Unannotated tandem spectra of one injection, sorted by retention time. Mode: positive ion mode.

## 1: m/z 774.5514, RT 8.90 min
135.117 | 8
161.100 | 6
179.072 | 7
184.077 | 39
195.048 | 7
216.965 | 7
217.055 | 9
234.032 | 6
289.993 | 7
301.186 | 7
311.265 | 9
328.142 | 7
360.228 | 7
361.272 | 23
364.294 | 7
377.109 | 7
393.333 | 7
395.184 | 8
447.300 | 7
448.298 | 6
464.361 | 6
493.364 | 8
595.423 | 7
603.489 | 6
673.461 | 7
713.488 | 11
772.510 | 11
774.555 | 100

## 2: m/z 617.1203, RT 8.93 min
131.085 | 5
133.065 | 6
147.084 | 7
166.013 | 6
179.089 | 6
179.106 | 5
181.955 | 6
188.008 | 6
194.126 | 5
196.823 | 5
225.044 | 6
285.015 | 6
298.192 | 7
299.062 | 8
301.057 | 7
329.966 | 6
334.938 | 6
355.064 | 9
393.988 | 5
415.976 | 6
453.257 | 7
455.995 | 8
477.993 | 16
478.067 | 5
540.003 | 19
558.016 | 10
579.374 | 5
617.122 | 100

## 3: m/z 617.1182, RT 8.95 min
117.069 | 5
131.091 | 5
184.054 | 4
184.079 | 5
185.117 | 6
192.095 | 4
211.100 | 5
223.054 | 5
224.074 | 5
225.059 | 8
227.034 | 12
266.273 | 5
273.220 | 5
287.012 | 7
287.169 | 5
299.067 | 6
300.063 | 12
301.061 | 7
355.069 | 7
356.073 | 4
357.059 | 9
371.993 | 4
411.287 | 4
477.983 | 6
540.027 | 7
598.494 | 5
614.441 | 4
617.121 | 100

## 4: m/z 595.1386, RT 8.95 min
111.081 | 7
173.097 | 8
207.035 | 18
215.037 | 7
223.063 | 43
225.047 | 64
226.048 | 18
227.023 | 9
227.042 | 11
265.032 | 9
266.998 | 14
281.053 | 48
282.061 | 14
283.040 | 7
285.014 | 23
286.030 | 7
287.020 | 8
298.082 | 7
299.065 | 100
300.065 | 40
301.057 | 15
355.072 | 65
356.070 | 18
357.070 | 13
359.034 | 14
374.072 | 8
407.314 | 7
506.257 | 6

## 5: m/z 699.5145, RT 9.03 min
125.095 | 13
133.086 | 8
149.997 | 8
173.140 | 10
179.110 | 9
185.127 | 9
195.019 | 11
215.137 | 9
218.127 | 9
223.126 | 9
239.136 | 15
241.175 | 11
245.009 | 11
261.112 | 11
276.801 | 11
291.246 | 11
319.296 | 12
343.240 | 13
364.910 | 9
421.321 | 9
457.268 | 10
517.366 | 10
595.400 | 15
609.441 | 9
653.519 | 9
696.403 | 11
697.486 | 71
699.516 | 100

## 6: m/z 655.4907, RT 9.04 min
95.089 | 18
107.048 | 18
107.082 | 19
109.106 | 20
119.088 | 18
126.018 | 17
126.083 | 16
148.004 | 14
159.115 | 24
161.098 | 18
163.064 | 16
181.098 | 15
201.173 | 14
203.097 | 20
230.107 | 15
269.198 | 17
279.079 | 14
296.265 | 14
360.293 | 18
405.250 | 14
406.153 | 14
411.267 | 17
475.400 | 18
512.500 | 22
589.483 | 15
652.507 | 15
653.470 | 100
655.487 | 85

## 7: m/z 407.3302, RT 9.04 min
95.088 | 20
109.103 | 18
130.077 | 17
131.085 | 14
137.139 | 14
147.081 | 15
157.095 | 26
159.124 | 14
170.112 | 18
173.099 | 13
174.107 | 16
183.108 | 16
195.118 | 34
196.124 | 17
197.131 | 34
198.151 | 16
199.153 | 17
213.141 | 17
214.141 | 13
227.119 | 12
241.155 | 19
251.176 | 14
253.164 | 25
268.190 | 57
291.042 | 13
296.196 | 15
317.296 | 15
407.335 | 100

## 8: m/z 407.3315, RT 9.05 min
98.988 | 10
109.105 | 23
120.079 | 9
124.084 | 9
124.124 | 12
125.133 | 10
147.113 | 10
157.098 | 13
173.094 | 10
175.113 | 18
180.101 | 9
183.114 | 18
187.137 | 12
196.106 | 10
197.123 | 10
211.149 | 16
214.132 | 38
227.143 | 15
228.146 | 14
241.150 | 12
242.160 | 17
253.173 | 12
255.187 | 9
268.183 | 29
269.202 | 10
302.197 | 12
337.296 | 10
407.327 | 100

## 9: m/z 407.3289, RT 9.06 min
97.061 | 11
123.117 | 14
143.083 | 18
155.012 | 24
167.093 | 13
170.116 | 20
173.094 | 26
174.091 | 20
183.180 | 22
187.146 | 13
193.095 | 12
195.107 | 11
199.115 | 36
207.126 | 23
209.141 | 14
214.140 | 22
239.140 | 12
240.090 | 15
248.083 | 13
250.168 | 13
253.159 | 17
266.177 | 13
268.186 | 26
311.226 | 13
376.317 | 11
405.180 | 19
405.324 | 14
407.333 | 100

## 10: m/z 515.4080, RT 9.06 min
105.110 | 10
177.174 | 9
179.144 | 43
193.155 | 7
195.136 | 9
259.140 | 9
264.319 | 9
286.191 | 14
287.194 | 10
293.228 | 8
299.196 | 9
299.274 | 11
303.267 | 14
332.789 | 7
342.265 | 7
343.267 | 100
344.265 | 41
347.204 | 7
347.253 | 16
349.273 | 50
350.282 | 15
412.328 | 9
417.360 | 10
431.951 | 9
441.336 | 7
459.354 | 10
467.414 | 8
513.383 | 14

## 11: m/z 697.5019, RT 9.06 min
128.065 | 15
147.889 | 14
148.006 | 23
150.001 | 36
157.101 | 23
184.065 | 15
208.994 | 15
215.145 | 20
250.105 | 14
257.887 | 21
295.258 | 14
300.230 | 15
314.316 | 15
323.179 | 19
341.301 | 14
345.243 | 16
349.141 | 16
349.273 | 14
384.222 | 29
407.264 | 19
480.322 | 15
539.436 | 19
542.115 | 15
554.483 | 16
561.381 | 16
669.456 | 17
695.481 | 29
697.501 | 100

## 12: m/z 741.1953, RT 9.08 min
147.068 | 22
149.046 | 32
150.045 | 9
167.057 | 49
221.083 | 19
225.043 | 22
227.040 | 11
239.096 | 30
267.006 | 10
281.049 | 93
285.010 | 19
286.009 | 13
299.061 | 100
300.062 | 35
301.062 | 9
326.963 | 10
327.957 | 9
341.017 | 47
342.025 | 15
344.973 | 16
355.070 | 32
359.029 | 50
360.035 | 18
361.033 | 12
415.037 | 47
417.035 | 9
429.093 | 8
430.091 | 11

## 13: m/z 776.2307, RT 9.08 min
167.055 | 4
184.072 | 7
223.066 | 29
224.067 | 10
225.046 | 15
226.052 | 5
267.000 | 11
268.000 | 6
281.052 | 22
282.054 | 5
285.009 | 16
297.088 | 8
299.061 | 28
301.062 | 5
341.023 | 11
355.071 | 100
356.074 | 23
357.067 | 9
359.031 | 34
360.028 | 9
371.100 | 22
372.106 | 12
373.094 | 5
415.028 | 7
429.093 | 22
430.092 | 9
431.087 | 5
445.127 | 5

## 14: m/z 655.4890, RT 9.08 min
107.084 | 13
107.968 | 10
109.063 | 11
109.101 | 12
111.118 | 12
126.009 | 9
127.108 | 11
131.087 | 8
145.100 | 9
157.069 | 8
157.105 | 13
167.111 | 15
177.128 | 10
178.141 | 9
195.123 | 8
224.123 | 9
233.228 | 8
277.185 | 17
396.313 | 8
418.398 | 8
420.996 | 12
453.272 | 10
512.463 | 8
541.384 | 8
571.437 | 12
637.537 | 11
653.472 | 22
655.492 | 100

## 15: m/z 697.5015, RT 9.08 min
107.050 | 52
123.077 | 58
135.037 | 59
149.992 | 91
184.071 | 85
245.224 | 49
293.134 | 73
331.263 | 56
345.238 | 68
355.220 | 78
359.260 | 65
372.243 | 57
378.291 | 49
384.210 | 100
384.248 | 53
385.233 | 58
397.027 | 48
413.229 | 49
433.316 | 50
434.266 | 58
450.300 | 58
500.394 | 51
529.354 | 82
530.447 | 49
588.329 | 50
651.532 | 53
694.567 | 79
695.529 | 90

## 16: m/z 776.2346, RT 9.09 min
223.062 | 24
224.067 | 5
225.047 | 14
266.999 | 14
281.053 | 18
285.007 | 18
286.009 | 5
297.082 | 8
299.063 | 37
300.060 | 12
301.060 | 5
341.018 | 21
342.017 | 7
343.016 | 9
355.069 | 100
356.068 | 39
357.065 | 20
359.028 | 32
360.025 | 8
361.024 | 5
371.098 | 25
372.097 | 7
373.096 | 7
415.033 | 11
429.084 | 16
430.088 | 11
431.082 | 5
445.116 | 6

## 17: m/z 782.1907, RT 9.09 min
126.028 | 3
132.101 | 3
184.075 | 96
223.063 | 13
225.065 | 3
226.045 | 3
268.991 | 3
281.056 | 4
282.061 | 4
286.009 | 5
287.011 | 3
299.065 | 12
300.063 | 7
301.060 | 6
343.012 | 3
355.073 | 9
356.071 | 13
357.068 | 17
358.069 | 5
359.069 | 6
361.021 | 7
362.020 | 3
371.100 | 3
782.185 | 100

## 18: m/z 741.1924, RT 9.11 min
147.066 | 27
148.008 | 12
149.046 | 20
150.048 | 14
163.103 | 9
167.055 | 32
184.075 | 10
207.035 | 11
222.090 | 9
225.046 | 26
239.093 | 38
266.997 | 19
281.049 | 80
281.095 | 11
282.048 | 22
299.062 | 100
300.065 | 12
301.064 | 16
326.959 | 19
341.017 | 40
342.022 | 12
344.978 | 14
345.972 | 13
355.071 | 13
359.034 | 64
360.017 | 12
415.038 | 32
416.023 | 10

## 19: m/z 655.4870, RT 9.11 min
105.061 | 8
107.085 | 9
137.061 | 8
137.132 | 8
149.129 | 8
164.068 | 8
170.084 | 8
173.088 | 8
185.114 | 9
191.151 | 9
201.150 | 8
203.186 | 9
205.095 | 8
210.158 | 9
216.109 | 9
227.850 | 9
237.212 | 8
239.108 | 9
255.173 | 9
277.216 | 8
283.222 | 11
362.236 | 9
369.219 | 13
393.307 | 10
399.190 | 9
517.397 | 10
561.264 | 11
655.496 | 100

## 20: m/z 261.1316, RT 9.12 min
119.085 | 7
122.053 | 15
137.094 | 10
184.087 | 8
243.073 | 10
261.129 | 100

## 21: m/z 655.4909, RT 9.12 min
121.107 | 6
123.073 | 5
126.023 | 5
137.097 | 6
143.086 | 10
153.166 | 7
155.090 | 6
170.103 | 5
171.118 | 5
201.104 | 6
231.175 | 5
249.185 | 5
250.143 | 7
253.051 | 6
255.171 | 5
256.038 | 5
262.257 | 4
276.204 | 6
277.179 | 10
340.294 | 5
363.236 | 6
373.210 | 5
393.304 | 6
597.442 | 5
611.422 | 5
652.461 | 6
652.538 | 5
655.487 | 100

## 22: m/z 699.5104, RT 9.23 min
123.114 | 16
125.101 | 18
126.023 | 14
136.123 | 13
147.122 | 16
148.003 | 18
159.118 | 13
178.083 | 13
179.137 | 16
181.099 | 17
191.150 | 14
237.225 | 19
293.279 | 17
300.162 | 18
318.180 | 15
341.298 | 15
349.266 | 29
363.207 | 15
384.217 | 39
402.983 | 13
414.986 | 13
445.167 | 15
490.369 | 17
493.370 | 17
631.505 | 14
651.440 | 16
697.492 | 78
699.512 | 100

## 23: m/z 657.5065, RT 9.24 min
95.047 | 10
99.081 | 11
115.109 | 10
133.066 | 13
145.163 | 10
187.146 | 10
192.080 | 10
215.178 | 10
236.153 | 14
237.215 | 13
246.840 | 10
254.817 | 10
295.245 | 11
297.189 | 10
297.215 | 13
310.235 | 11
311.157 | 11
321.242 | 15
358.266 | 10
362.245 | 15
397.405 | 10
477.368 | 10
568.463 | 15
616.549 | 10
636.544 | 10
655.483 | 63
655.571 | 12
657.509 | 100

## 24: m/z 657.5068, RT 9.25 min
99.080 | 12
105.064 | 9
124.102 | 10
126.024 | 37
128.023 | 11
130.979 | 12
176.117 | 9
189.135 | 10
197.143 | 11
203.120 | 10
205.162 | 10
211.051 | 8
219.219 | 10
237.222 | 13
251.196 | 9
251.244 | 8
262.147 | 10
283.165 | 9
283.244 | 10
311.263 | 9
347.275 | 10
489.341 | 11
531.480 | 10
598.496 | 9
637.456 | 14
654.557 | 21
655.491 | 41
657.507 | 100

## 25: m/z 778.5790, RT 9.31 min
148.004 | 10
169.052 | 10
184.075 | 84
207.069 | 10
210.128 | 8
229.125 | 9
259.246 | 10
275.122 | 18
294.289 | 8
299.064 | 13
327.170 | 9
357.186 | 8
359.031 | 11
362.289 | 11
372.260 | 8
408.208 | 11
414.256 | 8
427.283 | 8
428.284 | 22
448.104 | 11
494.974 | 8
575.348 | 12
605.357 | 12
689.474 | 16
691.959 | 8
730.539 | 8
757.571 | 9
778.583 | 100

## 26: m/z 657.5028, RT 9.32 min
115.113 | 17
119.083 | 15
126.022 | 49
149.098 | 14
151.075 | 18
151.110 | 20
153.055 | 18
181.158 | 13
211.109 | 18
276.270 | 12
321.243 | 19
362.245 | 36
363.243 | 14
376.250 | 16
388.222 | 14
432.305 | 13
445.329 | 13
475.243 | 14
478.366 | 12
487.379 | 15
528.409 | 14
557.418 | 15
569.410 | 16
609.445 | 31
610.440 | 16
654.506 | 14
655.487 | 37
657.496 | 100

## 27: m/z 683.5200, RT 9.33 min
120.962 | 15
121.103 | 17
137.060 | 14
147.040 | 15
148.003 | 34
161.095 | 21
207.031 | 22
208.032 | 15
222.080 | 17
223.065 | 100
225.038 | 23
226.047 | 26
281.050 | 97
299.058 | 33
355.069 | 50
359.035 | 15
371.105 | 30
384.199 | 23
429.093 | 16
460.953 | 17
478.962 | 15
500.359 | 19
500.473 | 15
546.368 | 15
583.534 | 17
680.473 | 23
681.510 | 26
683.517 | 78

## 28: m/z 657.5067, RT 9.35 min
126.026 | 25
135.080 | 22
191.071 | 13
193.084 | 13
197.135 | 10
219.092 | 12
241.159 | 11
261.170 | 11
262.177 | 11
279.235 | 20
289.048 | 10
300.189 | 11
304.235 | 16
324.960 | 13
329.224 | 14
349.274 | 11
353.215 | 14
363.288 | 27
477.349 | 22
490.381 | 10
501.304 | 11
517.363 | 12
569.413 | 18
570.421 | 12
609.460 | 11
654.486 | 18
655.482 | 48
657.502 | 100

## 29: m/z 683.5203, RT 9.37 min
111.080 | 8
148.000 | 6
160.010 | 6
177.169 | 7
184.876 | 7
190.901 | 5
223.067 | 5
224.153 | 5
225.039 | 6
237.221 | 5
283.191 | 5
285.011 | 12
285.225 | 5
287.168 | 7
299.064 | 14
300.059 | 9
303.018 | 6
313.010 | 6
316.285 | 6
323.251 | 5
343.231 | 7
355.076 | 17
505.389 | 10
507.388 | 5
680.576 | 11
681.462 | 7
681.521 | 10
683.523 | 100

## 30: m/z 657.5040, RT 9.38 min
109.102 | 4
126.023 | 5
145.058 | 4
145.075 | 5
175.154 | 4
219.084 | 3
269.159 | 3
281.193 | 3
303.231 | 3
303.831 | 3
319.244 | 3
321.256 | 4
334.319 | 4
344.203 | 3
354.319 | 3
359.214 | 3
394.304 | 4
422.242 | 3
449.395 | 3
451.024 | 4
464.401 | 3
477.362 | 8
491.376 | 7
529.373 | 3
529.438 | 3
639.508 | 3
655.483 | 10
657.508 | 100

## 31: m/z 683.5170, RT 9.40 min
126.026 | 53
131.078 | 62
137.094 | 62
148.011 | 60
161.130 | 40
190.100 | 61
192.118 | 50
197.134 | 44
235.180 | 44
251.100 | 44
251.178 | 48
283.204 | 61
294.224 | 56
295.023 | 52
303.247 | 45
326.246 | 41
331.117 | 44
331.175 | 51
338.276 | 47
341.017 | 60
384.246 | 53
505.375 | 51
668.534 | 44
680.580 | 40
681.276 | 56
681.502 | 100
681.583 | 45
681.644 | 53

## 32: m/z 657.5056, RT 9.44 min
95.089 | 2
96.086 | 3
97.105 | 4
126.026 | 2
129.069 | 2
142.991 | 2
150.069 | 3
156.081 | 2
177.054 | 2
215.135 | 2
255.173 | 3
262.253 | 3
282.233 | 2
297.190 | 2
301.172 | 4
313.184 | 3
359.220 | 3
362.234 | 2
373.231 | 2
374.247 | 2
433.333 | 3
477.364 | 7
478.354 | 2
489.345 | 4
654.478 | 2
654.557 | 3
655.492 | 3
657.504 | 100

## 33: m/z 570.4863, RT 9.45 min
105.072 | 10
111.115 | 10
120.105 | 8
135.055 | 8
148.074 | 10
177.111 | 7
184.070 | 8
203.156 | 8
208.130 | 13
242.094 | 10
256.266 | 6
277.270 | 11
301.095 | 6
313.323 | 8
318.250 | 10
321.257 | 6
343.971 | 3
395.207 | 6
404.084 | 9
405.985 | 6
428.000 | 5
436.021 | 6
483.391 | 6
491.385 | 6
506.276 | 3
532.520 | 6
570.487 | 100

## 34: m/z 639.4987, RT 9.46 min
96.052 | 15
121.013 | 10
128.064 | 11
132.089 | 12
173.128 | 10
190.127 | 11
191.185 | 12
197.096 | 13
200.145 | 13
215.174 | 11
245.106 | 13
247.194 | 13
249.224 | 9
256.258 | 12
262.252 | 18
282.197 | 11
301.142 | 12
308.274 | 10
310.324 | 32
312.333 | 11
314.188 | 11
377.274 | 11
441.804 | 13
500.483 | 16
518.480 | 10
624.550 | 11
637.458 | 13
639.495 | 100

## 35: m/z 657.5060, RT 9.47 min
136.104 | 6
139.113 | 7
140.046 | 7
163.070 | 7
168.091 | 7
173.136 | 9
181.161 | 6
215.139 | 7
231.058 | 6
231.138 | 6
232.178 | 7
239.149 | 6
246.161 | 7
264.265 | 6
283.271 | 6
292.262 | 6
330.111 | 5
347.273 | 8
379.824 | 7
437.329 | 8
448.937 | 5
477.367 | 11
494.546 | 6
511.297 | 6
570.473 | 7
613.470 | 6
655.486 | 13
657.510 | 100

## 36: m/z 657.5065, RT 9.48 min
126.019 | 12
135.046 | 13
145.087 | 23
149.125 | 18
156.033 | 12
163.084 | 15
183.138 | 12
193.084 | 18
195.113 | 14
199.118 | 11
213.106 | 13
227.027 | 11
229.100 | 13
235.202 | 13
260.180 | 11
263.240 | 13
297.276 | 11
339.291 | 16
341.246 | 11
342.252 | 12
350.272 | 18
353.234 | 11
477.361 | 12
500.093 | 16
611.458 | 26
639.494 | 15
655.495 | 22
657.508 | 100

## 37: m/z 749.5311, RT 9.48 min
123.081 | 18
145.092 | 20
153.064 | 17
171.116 | 20
217.118 | 32
233.117 | 26
233.135 | 19
234.116 | 24
269.107 | 23
269.186 | 18
331.188 | 82
332.190 | 30
353.117 | 16
355.218 | 56
359.255 | 24
369.246 | 39
371.263 | 19
384.267 | 19
385.273 | 51
387.249 | 88
388.254 | 42
401.262 | 100
402.268 | 27
403.287 | 29
667.504 | 17
712.374 | 16
731.504 | 23
749.542 | 18

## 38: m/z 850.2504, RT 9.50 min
147.062 | 9
149.045 | 8
167.051 | 7
223.063 | 19
225.042 | 14
267.001 | 12
281.052 | 20
282.051 | 7
285.005 | 23
297.089 | 9
299.062 | 39
300.063 | 8
341.019 | 18
343.018 | 6
355.069 | 100
356.067 | 36
357.070 | 22
358.062 | 9
359.025 | 38
360.029 | 14
371.101 | 26
372.100 | 9
373.079 | 8
416.044 | 6
429.084 | 25
430.084 | 8
445.119 | 6
446.114 | 7

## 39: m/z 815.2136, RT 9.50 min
149.045 | 18
167.054 | 24
184.076 | 6
207.031 | 9
220.962 | 5
221.082 | 28
225.042 | 20
239.094 | 24
240.097 | 9
267.004 | 16
281.050 | 34
283.110 | 5
285.007 | 24
299.058 | 51
300.058 | 16
301.056 | 13
342.014 | 10
344.970 | 11
355.067 | 100
356.069 | 25
357.068 | 22
359.026 | 13
401.002 | 8
415.033 | 20
417.028 | 6
429.086 | 13
489.064 | 6
812.583 | 8

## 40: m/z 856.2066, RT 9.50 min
167.078 | 6
223.068 | 6
225.059 | 9
252.017 | 4
266.999 | 8
267.998 | 7
281.056 | 6
283.043 | 5
285.010 | 5
287.009 | 7
299.066 | 13
300.063 | 16
341.021 | 5
343.025 | 7
355.078 | 23
355.127 | 6
356.075 | 23
357.072 | 30
358.072 | 19
359.032 | 5
360.028 | 7
360.995 | 6
371.109 | 5
372.106 | 8
431.095 | 7
432.092 | 6
446.137 | 5
856.211 | 100

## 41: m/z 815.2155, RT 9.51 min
150.033 | 8
167.053 | 29
184.073 | 41
185.072 | 11
221.083 | 14
222.089 | 11
225.044 | 15
226.043 | 12
239.097 | 34
267.000 | 13
268.999 | 9
281.049 | 39
285.008 | 22
299.059 | 39
300.066 | 23
301.063 | 10
326.952 | 19
341.017 | 17
355.070 | 100
356.070 | 33
357.066 | 14
359.029 | 34
369.120 | 10
415.036 | 20
432.203 | 13
459.238 | 9
647.467 | 8
679.473 | 9

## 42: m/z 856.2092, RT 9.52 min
184.077 | 7
223.074 | 14
224.068 | 9
282.057 | 8
283.047 | 8
285.014 | 16
300.061 | 9
301.060 | 9
341.020 | 9
355.051 | 7
356.069 | 8
357.065 | 20
358.068 | 9
359.064 | 12
361.031 | 7
371.092 | 9
371.112 | 11
372.101 | 11
373.074 | 10
375.073 | 10
403.200 | 7
429.097 | 8
431.070 | 8
471.298 | 8
482.353 | 8
558.504 | 7
687.489 | 9
856.207 | 100

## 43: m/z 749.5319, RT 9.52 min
145.100 | 8
148.003 | 8
151.071 | 8
193.116 | 11
197.132 | 10
217.121 | 23
220.102 | 9
233.123 | 8
255.176 | 11
260.136 | 8
299.899 | 9
317.177 | 14
318.184 | 26
331.193 | 100
346.108 | 7
346.202 | 10
355.219 | 25
371.256 | 21
383.259 | 13
385.263 | 20
386.277 | 8
387.254 | 38
388.255 | 18
401.275 | 35
430.225 | 9
472.169 | 8
745.625 | 7
749.533 | 15

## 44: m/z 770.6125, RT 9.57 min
133.100 | 27
139.147 | 15
148.011 | 18
168.068 | 15
184.019 | 15
184.076 | 100
196.078 | 15
232.144 | 16
235.204 | 19
248.960 | 15
259.243 | 38
264.281 | 20
276.270 | 55
277.265 | 21
294.278 | 21
349.274 | 50
363.290 | 21
395.204 | 16
424.351 | 15
425.319 | 15
439.381 | 21
458.315 | 15
545.461 | 14
564.343 | 14
572.529 | 18
573.530 | 15
590.544 | 25
655.411 | 16

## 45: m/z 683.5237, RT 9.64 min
126.020 | 39
127.062 | 15
135.041 | 21
207.175 | 16
213.129 | 15
247.045 | 16
263.230 | 25
299.168 | 16
309.219 | 17
323.295 | 15
331.179 | 30
332.186 | 17
346.220 | 19
349.274 | 15
353.214 | 15
363.284 | 14
387.257 | 20
393.289 | 23
400.199 | 15
445.305 | 15
515.348 | 22
515.400 | 32
545.262 | 15
596.490 | 14
679.506 | 14
681.487 | 42
681.584 | 26
683.517 | 100

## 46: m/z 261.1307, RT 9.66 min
107.069 | 17
148.090 | 13
192.872 | 13
195.887 | 7
202.860 | 9
218.962 | 6
227.185 | 14
229.901 | 5
261.129 | 100

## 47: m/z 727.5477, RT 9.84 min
137.058 | 14
149.098 | 21
174.999 | 14
183.136 | 21
213.154 | 15
279.190 | 15
289.210 | 13
290.826 | 21
293.136 | 22
300.075 | 18
334.240 | 16
363.255 | 13
371.252 | 51
379.286 | 100
380.292 | 40
385.266 | 15
394.189 | 13
432.214 | 15
451.736 | 14
472.221 | 13
479.758 | 14
551.495 | 15
563.392 | 24
582.447 | 18
669.132 | 13
686.435 | 18
693.467 | 13
725.599 | 22

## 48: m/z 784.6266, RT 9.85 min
97.065 | 7
110.068 | 8
136.117 | 9
161.130 | 9
184.072 | 95
259.248 | 18
264.276 | 8
276.270 | 100
277.270 | 12
280.903 | 9
285.125 | 8
294.279 | 16
301.238 | 7
328.317 | 34
349.264 | 9
403.296 | 12
406.250 | 8
424.371 | 13
429.095 | 6
441.186 | 9
510.129 | 10
586.555 | 39
587.505 | 7
587.575 | 7
589.582 | 8
604.570 | 16
699.449 | 7
782.572 | 7

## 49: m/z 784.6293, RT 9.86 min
96.079 | 14
109.101 | 11
120.055 | 13
184.073 | 90
185.078 | 12
193.021 | 12
227.027 | 11
227.978 | 11
243.213 | 12
259.234 | 20
276.267 | 100
277.253 | 13
286.951 | 14
335.180 | 13
370.357 | 13
394.364 | 18
406.369 | 18
439.343 | 15
581.443 | 13
583.497 | 12
586.555 | 15
587.550 | 19
604.560 | 20
691.469 | 12
702.626 | 12
723.561 | 14
756.540 | 11
782.556 | 13

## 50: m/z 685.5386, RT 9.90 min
97.105 | 15
187.075 | 14
188.995 | 14
190.093 | 12
190.907 | 13
286.028 | 21
302.183 | 14
320.266 | 18
324.902 | 15
330.842 | 13
333.240 | 31
335.267 | 17
339.305 | 13
349.270 | 17
354.216 | 14
359.035 | 13
465.681 | 15
468.182 | 14
519.004 | 14
541.379 | 13
550.967 | 13
596.409 | 15
621.199 | 17
624.016 | 16
639.501 | 14
682.621 | 14
683.534 | 28
685.537 | 100

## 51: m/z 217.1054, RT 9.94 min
97.077 | 20
115.963 | 12
133.927 | 16
147.088 | 13
149.093 | 17
151.943 | 15
153.937 | 15
169.956 | 11
173.099 | 18
190.125 | 14
202.084 | 10
217.105 | 100

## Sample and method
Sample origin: Oculina patagonica
Acquired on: maXis
Material: coral tissue
Method: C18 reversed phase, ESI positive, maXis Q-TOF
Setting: 20 °C
Treatment: coral with the two vibrios in the same membrane
Project: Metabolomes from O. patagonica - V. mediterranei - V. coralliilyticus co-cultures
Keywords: Coral, vibrio, Coral bleaching
MassIVE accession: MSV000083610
